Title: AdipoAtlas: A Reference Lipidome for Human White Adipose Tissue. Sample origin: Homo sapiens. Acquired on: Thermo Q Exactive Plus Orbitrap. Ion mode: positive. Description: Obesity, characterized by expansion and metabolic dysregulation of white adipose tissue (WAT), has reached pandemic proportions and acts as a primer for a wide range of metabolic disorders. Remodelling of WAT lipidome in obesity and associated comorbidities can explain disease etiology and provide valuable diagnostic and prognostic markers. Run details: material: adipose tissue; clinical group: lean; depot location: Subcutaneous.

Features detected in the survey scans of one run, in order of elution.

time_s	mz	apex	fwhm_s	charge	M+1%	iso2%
2335	158.027	2.6e7	4	-	-	-
2335	141.000	7.9e6	7	-	-	-
2335	236.072	5.2e6	1175	-	-	-
2336	144.982	1.9e7	12	-	-	-
2336	214.084	2.4e6	4	-	-	-
2337	146.980	9.4e6	19	-	-	-
2337	214.084	2.2e6	6	-	-	-
2339	198.185	1.4e7	6	-	-	-
2339	145.017	2.7e6	32	-	-	-
2340	105.954	2.4e6	7	-	-	-
2341	144.982	1.9e7	12	-	-	-
2341	125.986	2.0e6	7	-	-	-
2342	177.055	2.2e6	20	-	-	-
2342	141.000	7.8e6	6	-	-	-
2343	158.027	2.6e7	5	1	7	-
2346	214.084	2.5e6	14	-	-	-
2347	158.027	2.5e7	4	-	-	-
2348	105.954	2.3e6	5	-	-	-
2348	199.189	2.1e6	12	1	7	-
2349	159.030	1.6e6	2	-	-	-
2349	141.000	7.9e6	6	-	-	-
2351	103.956	4.7e6	8	-	-	-
2351	118.087	1.8e6	42	-	-	-
2351	149.023	3.5e6	10	-	-	-
2353	198.185	1.4e7	17	-	-	-
2354	144.982	2.0e7	6	-	-	-
2355	177.055	2.1e6	4	-	-	-
2356	146.980	9.1e6	7	-	-	-
2356	214.084	2.3e6	8	-	-	-
2356	144.982	1.9e7	7	-	-	-
2356	105.954	2.3e6	9	-	-	-
2357	103.956	5.2e6	4	-	-	-
2357	158.027	2.5e7	4	-	-	-
2357	125.986	1.9e6	7	-	-	-
2359	214.084	2.2e6	10	-	-	-
2359	141.000	7.6e6	3	-	-	-
2359	103.956	4.8e6	2	-	-	-
2359	177.055	2.4e6	3	-	-	-
2360	105.954	2.4e6	6	-	-	-
2361	149.023	3.5e6	16	-	-	-
